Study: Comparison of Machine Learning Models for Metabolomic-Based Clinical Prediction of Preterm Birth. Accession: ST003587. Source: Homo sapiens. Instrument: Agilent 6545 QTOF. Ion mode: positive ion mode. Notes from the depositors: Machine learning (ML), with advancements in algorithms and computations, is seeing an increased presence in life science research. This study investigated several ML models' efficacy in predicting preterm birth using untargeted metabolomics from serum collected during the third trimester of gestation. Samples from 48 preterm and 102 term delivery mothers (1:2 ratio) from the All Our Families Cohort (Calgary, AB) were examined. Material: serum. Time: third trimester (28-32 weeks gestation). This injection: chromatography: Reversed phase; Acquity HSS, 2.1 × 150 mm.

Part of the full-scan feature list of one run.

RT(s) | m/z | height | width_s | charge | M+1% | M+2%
75 | 130.049 | 2.7e4 | 3 | 1 | 4 | -
75 | 280.138 | 2.1e4 | 3 | 1 | 10 | 2
75 | 175.107 | 1.1e4 | 3 | 1 | 8 | -
75 | 133.031 | 9.6e3 | 3 | 1 | 5 | 6
75 | 262.127 | 9.1e3 | 3 | 1 | 12 | -
75 | 186.087 | 7.9e3 | 3 | - | - | -
75 | 158.153 | 5.2e3 | 4 | - | - | -
75 | 174.149 | 5.0e3 | 3 | 1 | 10 | -
75 | 147.043 | 3.8e3 | 3 | 1 | 12 | -
75 | 160.107 | 3.6e3 | 5 | - | - | -
75 | 153.040 | 3.5e3 | 4 | - | - | -
75 | 218.102 | 3.4e3 | 4 | - | - | -
75 | 121.051 | 1.8e5 | 4 | 1 | 4 | -
75 | 182.081 | 1.6e5 | 3 | 1 | 6 | -
75 | 136.075 | 3.1e4 | 3 | 1 | 7 | -
75 | 165.054 | 1.9e4 | 3 | 1 | 8 | -
75 | 173.092 | 1.6e4 | 4 | 1 | 6 | -
75 | 220.117 | 1.3e4 | 3 | 1 | 7 | -
75 | 123.044 | 9.5e3 | 3 | 1 | 9 | -
75 | 113.107 | 8.7e3 | 3 | 1 | 6 | -
75 | 119.048 | 5.5e3 | 3 | 1 | 8 | -
75 | 190.107 | 4.9e3 | 4 | 1 | 8 | 6
75 | 100.075 | 4.5e3 | 4 | - | - | -
75 | 188.128 | 4.3e3 | 3 | - | - | -
75 | 91.054 | 3.8e3 | 3 | - | - | -
75 | 208.154 | 3.8e3 | 4 | 1 | 11 | -
75 | 298.176 | 3.7e3 | 3 | - | - | -
75 | 180.101 | 3.3e3 | 4 | 1 | 15 | -
76 | 294.154 | 3.1e4 | 3 | 1 | 8 | 2
76 | 156.138 | 1.0e4 | 5 | 1 | 8 | -
76 | 215.016 | 1.0e4 | 4 | 1 | 8 | -
76 | 276.143 | 9.7e3 | 3 | 1 | 12 | -
76 | 213.123 | 9.3e3 | 3 | 1 | 11 | -
76 | 276.216 | 4.1e3 | 4 | 1 | 14 | -
76 | 291.104 | 3.1e4 | 4 | 1 | 8 | 1
76 | 229.154 | 2.0e4 | 6 | 1 | 9 | -
76 | 198.073 | 7.0e3 | 6 | - | - | -
76 | 217.067 | 3.9e3 | 8 | 1 | 12 | -
76 | 187.057 | 9.2e3 | 7 | 1 | 7 | -
76 | 231.083 | 4.2e3 | 10 | - | - | -
76 | 200.089 | 3.6e3 | 7 | 1 | 14 | -
77 | 320.157 | 7.7e3 | 4 | 1 | 14 | -
77 | 229.067 | 4.9e3 | 10 | - | - | -
77 | 214.068 | 4.0e3 | 7 | - | - | -
77 | 129.052 | 1.4e4 | 7 | - | - | -
77 | 135.003 | 7.0e3 | 6 | - | - | -
77 | 154.047 | 4.0e3 | 6 | - | - | -
78 | 171.062 | 1.1e4 | 7 | - | - | -
78 | 159.027 | 5.7e3 | 7 | 1 | 7 | -
78 | 221.032 | 3.7e3 | 7 | 1 | 8 | -
78 | 215.052 | 4.8e3 | 8 | - | - | -
80 | 215.088 | 4.0e3 | 7 | - | - | -
80 | 173.078 | 5.1e3 | 6 | - | - | -
80 | 244.993 | 3.8e3 | 13 | - | - | -
81 | 157.047 | 4.8e3 | 6 | 1 | 9 | -
81 | 243.083 | 3.6e3 | 10 | - | - | -
84 | 132.102 | 7.7e5 | 9 | 1 | 5 | -
84 | 86.096 | 7.4e4 | 8 | 1 | 6 | -
85 | 289.088 | 5.9e3 | 16 | - | - | -
88 | 158.963 | 8.2e3 | 15 | - | - | -
92 | 112.028 | 1.8e4 | 31 | - | - | -
93 | 141.958 | 5.6e3 | 70 | 1 | 7 | -
94 | 113.963 | 4.1e3 | 77 | - | - | -
95 | 108.042 | 8.6e3 | 6 | 1 | 5 | -
96 | 155.081 | 4.6e3 | 4 | - | - | -
97 | 177.007 | 1.2e4 | 51 | - | - | -
98 | 199.058 | 6.7e3 | 8 | - | - | -
98 | 203.008 | 3.5e4 | 5 | 1 | 3 | -
100 | 228.083 | 9.0e3 | 8 | 1 | 8 | -
101 | 140.068 | 6.1e3 | 14 | - | - | -
103 | 215.053 | 2.0e4 | 5 | 1 | 6 | -
103 | 172.097 | 2.3e4 | 4 | - | - | -
103 | 116.070 | 8.6e3 | 5 | 1 | 5 | -
104 | 168.063 | 3.5e3 | 6 | 1 | 9 | -
105 | 68.993 | 3.6e3 | 166 | - | - | -
106 | 213.073 | 6.5e3 | 5 | 1 | 11 | -
106 | 203.138 | 4.0e3 | 7 | 1 | 10 | -
107 | 157.083 | 8.1e3 | 5 | 1 | 6 | -
109 | 149.019 | 1.9e4 | 5 | 1 | 4 | -
109 | 189.007 | 3.3e3 | 5 | - | - | -
109 | 151.096 | 3.3e3 | 6 | 1 | 8 | -
110 | 173.079 | 6.5e5 | 7 | 1 | 5 | 1
110 | 235.048 | 1.2e4 | 6 | 1 | 7 | -
110 | 95.025 | 4.4e3 | 5 | - | - | -
110 | 154.047 | 6.4e3 | 6 | 1 | 6 | -
115 | 187.057 | 1.2e4 | 5 | 1 | 5 | -
116 | 118.086 | 1.3e4 | 9 | 1 | 6 | -
116 | 116.016 | 5.5e3 | 5 | 1 | 5 | -
117 | 171.020 | 3.7e3 | 5 | - | - | -
118 | 418.192 | 6.3e3 | 7 | 1 | 16 | -
118 | 231.083 | 5.6e3 | 6 | - | - | -
118 | 289.089 | 3.6e4 | 6 | 1 | 6 | 1
119 | 185.078 | 1.5e4 | 6 | 1 | 7 | -
120 | 139.034 | 3.7e3 | 5 | - | - | -
120 | 169.047 | 7.2e4 | 5 | 1 | 4 | -
120 | 191.029 | 1.2e4 | 5 | 1 | 5 | -
120 | 204.123 | 4.0e3 | 5 | - | - | -
121 | 167.031 | 7.9e3 | 7 | 1 | 7 | -
121 | 140.068 | 7.1e4 | 10 | 1 | 4 | -
121 | 212.089 | 4.9e3 | 6 | 1 | 11 | -
125 | 100.112 | 1.9e4 | 4 | 1 | 6 | -
127 | 199.057 | 4.2e3 | 7 | 1 | 9 | -
128 | 89.507 | 5.7e3 | 121 | - | - | -
132 | 189.102 | 3.7e4 | 5 | 1 | 8 | -
133 | 231.083 | 6.6e3 | 6 | 1 | 8 | -
135 | 161.018 | 3.1e4 | 5 | 1 | 3 | -
135 | 155.001 | 7.1e3 | 5 | 1 | 6 | -
135 | 124.028 | 4.2e3 | 6 | - | - | -
135 | 247.048 | 3.9e3 | 5 | 1 | 9 | -
136 | 99.044 | 4.3e3 | 5 | - | - | -
137 | 157.047 | 5.9e3 | 5 | 1 | 7 | -
140 | 213.073 | 8.6e3 | 7 | 1 | 9 | -
140 | 143.067 | 3.6e3 | 5 | - | - | -
141 | 203.088 | 3.4e3 | 6 | - | - | -
143 | 186.112 | 5.4e4 | 4 | 1 | 6 | 1
149 | 157.084 | 8.0e3 | 5 | 1 | 6 | -
150 | 194.079 | 5.1e4 | 16 | 1 | 5 | -
150 | 234.133 | 5.7e3 | 8 | 1 | 12 | -
151 | 168.063 | 9.9e3 | 5 | 1 | 6 | -
152 | 305.146 | 1.1e4 | 14 | - | - | -
154 | 103.054 | 6.3e4 | 5 | 1 | 6 | -
154 | 166.087 | 1.1e6 | 6 | 1 | 9 | -
154 | 120.081 | 6.7e5 | 6 | 1 | 6 | -
154 | 188.068 | 3.4e3 | 5 | 1 | 16 | -
154 | 323.156 | 1.0e4 | 5 | 1 | 11 | -
154 | 131.049 | 5.7e3 | 5 | - | - | -
154 | 107.049 | 5.0e3 | 5 | - | - | -
155 | 149.059 | 4.1e3 | 6 | 1 | 12 | -
158 | 189.043 | 3.3e3 | 5 | - | - | -
159 | 227.089 | 1.1e4 | 16 | - | - | -
160 | 199.058 | 3.7e3 | 6 | - | - | -
161 | 100.076 | 7.8e4 | 5 | 1 | 4 | -
161 | 122.058 | 4.3e4 | 5 | 1 | 4 | -
162 | 213.073 | 6.8e4 | 6 | 1 | 5 | -
163 | 132.102 | 1.9e4 | 6 | - | - | -
163 | 198.074 | 6.5e3 | 6 | 1 | 8 | -
164 | 154.084 | 1.3e5 | 6 | 1 | 4 | -
164 | 132.004 | 3.8e3 | 190 | - | - | -
165 | 192.063 | 4.3e3 | 6 | 1 | 11 | -
168 | 183.063 | 6.3e4 | 4 | 1 | 5 | -
169 | 205.044 | 3.4e3 | 4 | - | - | -
171 | 202.143 | 4.3e3 | 4 | 1 | 12 | -
173 | 207.087 | 3.5e3 | 4 | - | - | -
173 | 245.099 | 3.5e3 | 6 | - | - | -
173 | 125.986 | 4.3e3 | 189 | - | - | -
174 | 229.069 | 7.5e3 | 4 | 1 | 8 | -
175 | 167.067 | 3.8e3 | 4 | - | - | -
178 | 279.074 | 4.3e3 | 4 | 1 | 10 | -
178 | 217.105 | 1.1e6 | 4 | 1 | 8 | 1
178 | 157.084 | 7.3e4 | 4 | 1 | 4 | -
178 | 195.122 | 1.4e4 | 4 | 1 | 6 | -
178 | 117.039 | 5.1e3 | 4 | - | - | -
179 | 239.137 | 3.6e3 | 9 | - | - | -
182 | 171.063 | 1.0e4 | 4 | 1 | 5 | -
182 | 245.099 | 3.8e3 | 4 | 1 | 9 | -
182 | 187.094 | 3.5e4 | 3 | 1 | 5 | 1
182 | 185.042 | 8.7e3 | 4 | 1 | 6 | -
183 | 232.154 | 3.4e3 | 4 | 1 | 12 | -
185 | 431.225 | 6.7e3 | 3 | 1 | 19 | -
185 | 168.063 | 5.1e3 | 4 | 1 | 7 | -
186 | 176.073 | 4.3e3 | 5 | 1 | 8 | 6
187 | 301.125 | 9.6e3 | 3 | 1 | 9 | -
187 | 166.084 | 7.8e3 | 6 | 1 | 7 | -
188 | 197.078 | 1.0e4 | 3 | 1 | 6 | -
188 | 231.170 | 2.9e4 | 3 | 1 | 9 | -
190 | 157.084 | 1.9e5 | 5 | 1 | 4 | -
190 | 243.083 | 1.1e4 | 4 | 1 | 7 | -
191 | 219.053 | 3.3e3 | 5 | - | - | -
191 | 213.073 | 5.6e3 | 4 | 1 | 10 | -
192 | 302.195 | 1.7e4 | 3 | 1 | 10 | -
192 | 185.042 | 4.8e3 | 4 | - | - | -
193 | 207.110 | 2.9e4 | 3 | 1 | 8 | -
195 | 215.089 | 8.0e3 | 3 | 1 | 7 | -
195 | 239.139 | 5.2e3 | 4 | 1 | 11 | -
197 | 187.094 | 2.4e5 | 3 | 1 | 5 | -
197 | 305.146 | 1.8e4 | 9 | 1 | 10 | -
197 | 404.214 | 5.5e3 | 3 | 1 | 19 | -
197 | 301.125 | 7.6e3 | 6 | 1 | 10 | -
197 | 166.084 | 4.3e3 | 4 | 1 | 7 | -
197 | 169.083 | 4.4e3 | 4 | - | - | -
198 | 229.068 | 2.3e4 | 3 | 1 | 7 | -
199 | 209.078 | 3.6e3 | 4 | 1 | 9 | -
199 | 199.093 | 4.2e3 | 7 | - | - | -
199 | 213.073 | 3.9e3 | 4 | 1 | 9 | -
200 | 181.083 | 6.7e3 | 5 | - | - | -
200 | 268.117 | 3.3e3 | 9 | 1 | 16 | -
201 | 542.293 | 3.8e3 | 3 | 1 | 26 | -
202 | 207.060 | 3.5e3 | 3 | - | - | -
202 | 185.078 | 9.9e3 | 3 | 1 | 7 | -
203 | 224.089 | 5.4e4 | 3 | 1 | 6 | -
203 | 215.089 | 4.1e3 | 3 | 1 | 7 | -
204 | 197.078 | 1.9e4 | 3 | 1 | 5 | -
204 | 303.140 | 7.4e3 | 3 | 1 | 12 | -
204 | 227.088 | 3.4e3 | 4 | 1 | 11 | -
205 | 293.146 | 3.4e3 | 5 | - | - | -
205 | 261.131 | 1.4e5 | 3 | 1 | 7 | -
206 | 157.084 | 6.7e5 | 3 | 1 | 5 | -
206 | 135.101 | 6.0e3 | 3 | 1 | 5 | -
207 | 263.136 | 1.0e4 | 3 | 1 | 10 | -
207 | 183.063 | 7.3e3 | 7 | 1 | 9 | -
208 | 205.098 | 4.4e5 | 3 | 1 | 10 | -
208 | 118.065 | 1.0e4 | 3 | 1 | 8 | -
208 | 159.091 | 9.2e3 | 4 | 1 | 9 | -
208 | 132.080 | 6.3e3 | 3 | 1 | 10 | -
208 | 542.293 | 5.7e3 | 3 | 1 | 23 | -
208 | 267.133 | 3.8e3 | 5 | 1 | 14 | -
208 | 188.071 | 4.1e5 | 3 | 1 | 9 | -
208 | 416.215 | 1.1e5 | 6 | 1 | 15 | -
208 | 434.225 | 5.3e4 | 3 | 1 | 15 | 2
208 | 146.060 | 1.3e4 | 3 | 1 | 8 | -
208 | 144.081 | 1.1e4 | 3 | 1 | 9 | -
208 | 227.081 | 5.6e3 | 3 | 1 | 11 | -
208 | 170.060 | 4.0e3 | 3 | - | - | -
208 | 390.199 | 3.7e3 | 4 | 1 | 17 | -
209 | 372.188 | 5.4e3 | 14 | 1 | 17 | -
209 | 445.240 | 3.5e3 | 3 | 1 | 26 | -
210 | 305.154 | 3.5e3 | 3 | 1 | 13 | -
210 | 219.110 | 6.4e3 | 3 | 1 | 10 | -
211 | 183.099 | 8.8e3 | 4 | 1 | 8 | -
212 | 193.083 | 3.8e3 | 4 | - | - | -
212 | 231.120 | 3.1e4 | 3 | 1 | 6 | 1
212 | 281.112 | 4.7e3 | 3 | 1 | 14 | 8
212 | 217.097 | 6.5e3 | 3 | 1 | 11 | -
213 | 231.170 | 4.2e3 | 3 | 1 | 13 | -
214 | 144.174 | 1.4e4 | 4 | 1 | 9 | -
214 | 241.104 | 5.0e3 | 6 | 1 | 12 | -
215 | 175.034 | 1.8e4 | 3 | 1 | 5 | -
215 | 169.017 | 4.9e3 | 4 | 1 | 6 | -
215 | 261.143 | 4.4e3 | 3 | - | - | -
215 | 105.525 | 3.3e3 | 3 | - | - | -
215 | 241.155 | 3.5e4 | 3 | 1 | 9 | -
215 | 103.089 | 9.8e3 | 3 | - | - | -
215 | 227.088 | 8.9e3 | 4 | 1 | 9 | -
215 | 251.175 | 7.2e3 | 3 | 1 | 13 | -
215 | 542.293 | 7.0e3 | 3 | - | - | -
215 | 121.088 | 6.8e3 | 3 | 1 | 12 | -
215 | 432.209 | 3.7e3 | 5 | - | - | -
217 | 201.110 | 3.3e4 | 4 | 1 | 6 | 1
217 | 199.058 | 1.6e4 | 3 | 1 | 6 | -
218 | 181.084 | 1.4e4 | 3 | - | - | -
218 | 183.063 | 1.6e4 | 3 | 1 | 6 | -
219 | 215.089 | 2.2e4 | 3 | 1 | 5 | -
221 | 114.092 | 5.6e5 | 3 | 1 | 5 | -
221 | 136.074 | 1.8e5 | 4 | 1 | 4 | -
221 | 249.156 | 7.1e3 | 3 | 1 | 13 | -
221 | 227.175 | 6.3e3 | 3 | 1 | 13 | -
221 | 97.036 | 5.3e3 | 3 | - | - | -
221 | 198.044 | 4.2e3 | 3 | - | - | -
221 | 102.091 | 4.8e3 | 3 | - | - | -
222 | 277.152 | 5.6e4 | 3 | 1 | 9 | 1
223 | 305.156 | 3.1e4 | 3 | 1 | 9 | 2
224 | 231.120 | 4.0e4 | 3 | 1 | 5 | -
224 | 101.530 | 5.5e3 | 4 | - | - | -
224 | 227.089 | 4.3e4 | 3 | 1 | 7 | -
224 | 141.091 | 1.8e4 | 3 | 1 | 6 | -
224 | 123.080 | 5.7e3 | 3 | 1 | 11 | -
224 | 95.086 | 4.5e3 | 3 | - | - | -
225 | 416.214 | 1.2e4 | 6 | 1 | 14 | -
225 | 653.361 | 3.3e3 | 3 | 1 | 37 | -
226 | 374.204 | 3.4e4 | 3 | 1 | 12 | 1
226 | 249.156 | 3.9e3 | 3 | 1 | 11 | -
227 | 261.121 | 3.4e4 | 3 | 1 | 8 | 1
227 | 233.126 | 4.1e3 | 3 | 1 | 13 | -
227 | 225.109 | 8.4e3 | 12 | 1 | 10 | -
228 | 185.079 | 6.5e3 | 3 | 1 | 7 | -
228 | 545.293 | 6.4e3 | 7 | 1 | 24 | -
229 | 527.283 | 4.1e4 | 8 | 1 | 19 | -
229 | 430.230 | 8.4e3 | 10 | 1 | 17 | 4
229 | 205.083 | 1.5e4 | 3 | 1 | 8 | -
230 | 197.078 | 3.5e3 | 5 | 1 | 9 | -
230 | 130.159 | 8.0e4 | 3 | 1 | 5 | -
231 | 246.169 | 3.5e3 | 3 | - | - | -
231 | 247.144 | 2.1e4 | 3 | 1 | 13 | -
231 | 179.068 | 1.6e4 | 4 | 1 | 6 | -
231 | 269.125 | 8.9e3 | 3 | 1 | 21 | -
231 | 188.070 | 4.5e3 | 3 | 1 | 14 | -
231 | 275.146 | 1.1e4 | 4 | 1 | 9 | -
231 | 211.093 | 8.6e3 | 5 | - | - | -
232 | 209.078 | 1.1e4 | 5 | 1 | 8 | -
234 | 253.154 | 3.9e3 | 3 | 1 | 14 | -
234 | 212.128 | 7.6e3 | 5 | 1 | 10 | -
234 | 271.180 | 6.0e3 | 4 | 1 | 18 | -
236 | 201.110 | 6.9e4 | 3 | 1 | 6 | 1
236 | 316.211 | 2.2e4 | 3 | 1 | 12 | 2
236 | 246.169 | 5.5e3 | 3 | 1 | 12 | -
236 | 374.203 | 4.4e3 | 3 | 1 | 16 | -
237 | 234.110 | 2.3e5 | 6 | 1 | 8 | 1
237 | 171.112 | 4.4e3 | 3 | 1 | 9 | -
237 | 349.182 | 3.0e4 | 3 | 1 | 9 | 2
237 | 277.152 | 9.1e3 | 3 | 1 | 14 | -
237 | 122.059 | 5.0e3 | 3 | 1 | 8 | -
237 | 239.125 | 4.7e3 | 3 | 1 | 9 | -
238 | 202.047 | 7.9e3 | 3 | 1 | 9 | -
238 | 291.167 | 4.5e3 | 3 | 1 | 11 | -
239 | 223.094 | 2.8e4 | 4 | 1 | 7 | -
239 | 515.282 | 5.3e3 | 7 | 1 | 21 | -
239 | 144.081 | 4.9e3 | 3 | 1 | 11 | -
239 | 261.121 | 2.3e4 | 3 | 1 | 9 | -
239 | 217.097 | 1.2e4 | 3 | 1 | 12 | -
241 | 175.034 | 4.7e3 | 5 | - | - | -
242 | 245.135 | 1.8e4 | 4 | 1 | 7 | -
242 | 656.361 | 6.8e3 | 11 | 1 | 29 | 7
242 | 180.099 | 5.2e3 | 6 | - | - | -
243 | 156.081 | 1.0e4 | 4 | - | - | -
243 | 638.351 | 3.4e4 | 11 | 1 | 26 | -
243 | 197.078 | 5.6e3 | 4 | 1 | 9 | -
243 | 167.067 | 1.0e4 | 3 | 1 | 6 | -
243 | 272.185 | 4.6e3 | 3 | 1 | 12 | -
243 | 259.114 | 3.3e3 | 6 | 1 | 11 | -
244 | 485.272 | 3.2e4 | 3 | 1 | 18 | 2
244 | 299.145 | 8.6e3 | 6 | 1 | 10 | -
245 | 195.099 | 7.3e3 | 3 | - | - | -
245 | 182.078 | 1.1e4 | 5 | 1 | 6 | -
246 | 388.220 | 7.5e4 | 3 | 1 | 14 | -
246 | 211.093 | 5.0e3 | 5 | 1 | 10 | -
246 | 366.237 | 3.5e3 | 3 | - | - | -
246 | 213.110 | 5.2e4 | 4 | 1 | 6 | -
247 | 319.171 | 5.0e3 | 4 | 1 | 13 | -
247 | 171.099 | 3.5e4 | 4 | 1 | 5 | -
247 | 317.206 | 7.7e3 | 3 | 1 | 14 | -
248 | 541.298 | 7.2e3 | 16 | 1 | 25 | -
248 | 265.120 | 5.0e3 | 5 | 1 | 12 | -
249 | 393.209 | 2.6e4 | 3 | 1 | 11 | 2
249 | 193.084 | 1.1e4 | 3 | 1 | 8 | -
249 | 344.193 | 4.3e3 | 7 | 1 | 17 | -
250 | 245.185 | 9.7e3 | 3 | 1 | 9 | -
251 | 388.220 | 1.9e5 | 3 | 1 | 17 | 1
251 | 366.237 | 7.8e3 | 3 | 1 | 18 | -
251 | 287.099 | 3.7e3 | 3 | 1 | 13 | -
252 | 749.420 | 2.6e4 | 13 | - | - | -
252 | 105.033 | 3.9e3 | 3 | - | - | -
253 | 215.126 | 2.9e5 | 6 | 1 | 6 | -
254 | 596.341 | 2.2e4 | 4 | 1 | 24 | -
254 | 239.125 | 1.0e4 | 3 | 1 | 8 | -
254 | 269.135 | 3.5e3 | 3 | 1 | 13 | -
255 | 402.235 | 6.1e3 | 4 | 1 | 14 | -
255 | 750.422 | 8.2e3 | 13 | 1 | 24 | -
255 | 652.366 | 6.5e3 | 17 | - | - | -
256 | 277.095 | 5.9e3 | 6 | 1 | 11 | -
256 | 229.104 | 3.3e3 | 6 | 1 | 11 | -
256 | 203.138 | 1.1e4 | 3 | 1 | 8 | -
257 | 289.161 | 1.1e4 | 7 | 1 | 11 | -
258 | 767.429 | 5.9e3 | 11 | 1 | 33 | -
258 | 191.067 | 6.3e3 | 3 | 1 | 7 | -
258 | 175.034 | 5.6e3 | 5 | 1 | 5 | -
259 | 596.341 | 3.0e4 | 4 | 1 | 24 | 3
259 | 237.109 | 8.4e3 | 8 | 1 | 10 | -
259 | 860.488 | 2.0e4 | 10 | - | - | -
259 | 437.235 | 1.6e4 | 3 | 1 | 14 | 3
260 | 878.498 | 5.1e3 | 10 | 1 | 40 | -
260 | 211.093 | 3.9e3 | 5 | 1 | 11 | -
260 | 861.491 | 7.7e3 | 11 | - | - | -
261 | 251.125 | 1.2e4 | 3 | 1 | 11 | -
261 | 156.081 | 7.7e3 | 4 | - | - | -
261 | 197.078 | 3.6e3 | 4 | 1 | 11 | -
262 | 763.435 | 5.5e3 | 15 | - | - | -
264 | 499.289 | 1.1e5 | 10 | 1 | 19 | -
265 | 477.305 | 4.4e3 | 9 | - | - | -
266 | 402.235 | 8.3e3 | 3 | 1 | 16 | -
267 | 749.382 | 3.9e3 | 3 | 1 | 36 | 11
268 | 707.409 | 2.0e4 | 6 | 1 | 28 | -
268 | 971.556 | 1.1e4 | 11 | - | - | -
268 | 275.136 | 4.4e3 | 3 | 1 | 12 | -
268 | 193.083 | 4.1e3 | 4 | 1 | 9 | -
268 | 455.261 | 5.5e3 | 5 | 1 | 24 | -
269 | 481.261 | 9.7e3 | 3 | 1 | 16 | -
269 | 972.559 | 4.7e3 | 12 | - | - | -
269 | 874.503 | 3.6e3 | 16 | - | - | -
270 | 245.135 | 5.4e4 | 3 | 1 | 6 | 1
271 | 197.078 | 1.8e4 | 3 | 1 | 6 | -
271 | 333.187 | 8.5e3 | 6 | 1 | 11 | -
272 | 818.477 | 1.2e4 | 8 | 1 | 38 | 9
272 | 259.151 | 9.1e3 | 10 | 1 | 11 | -
273 | 279.170 | 3.7e4 | 5 | 1 | 11 | -
273 | 199.094 | 2.0e4 | 4 | 1 | 6 | -
273 | 513.303 | 8.2e3 | 11 | - | - | -
274 | 210.109 | 6.3e3 | 3 | - | - | -
274 | 235.094 | 8.6e3 | 7 | 1 | 10 | -
275 | 610.357 | 1.6e5 | 4 | 1 | 29 | 4
275 | 218.174 | 4.9e3 | 3 | 1 | 10 | -
275 | 588.373 | 4.2e3 | 4 | 1 | 28 | -
275 | 566.330 | 4.2e3 | 10 | 1 | 33 | 11
276 | 211.093 | 3.4e3 | 4 | 1 | 10 | -
276 | 239.125 | 4.1e3 | 5 | 1 | 13 | -
277 | 525.287 | 5.9e3 | 3 | 1 | 18 | -
277 | 929.545 | 5.4e3 | 12 | 1 | 44 | -
278 | 177.100 | 2.0e5 | 3 | 1 | 5 | -
278 | 155.118 | 8.2e3 | 3 | 1 | 9 | -
281 | 195.099 | 3.6e3 | 5 | 1 | 12 | -
282 | 377.213 | 6.2e3 | 5 | 1 | 12 | -
282 | 207.099 | 3.5e3 | 4 | 1 | 12 | -
283 | 721.425 | 7.8e4 | 13 | 1 | 33 | 5
283 | 269.099 | 4.2e4 | 3 | 1 | 8 | -
283 | 163.549 | 4.5e3 | 3 | 2 | 15 | -
283 | 229.106 | 1.0e4 | 3 | 1 | 9 | -
283 | 386.203 | 3.4e3 | 3 | 1 | 17 | -
284 | 313.155 | 5.8e5 | 3 | 1 | 18 | 1
284 | 120.080 | 1.9e4 | 3 | 1 | 6 | -
284 | 335.135 | 6.3e3 | 3 | 1 | 17 | -
285 | 452.736 | 5.8e3 | 5 | 2 | 45 | -
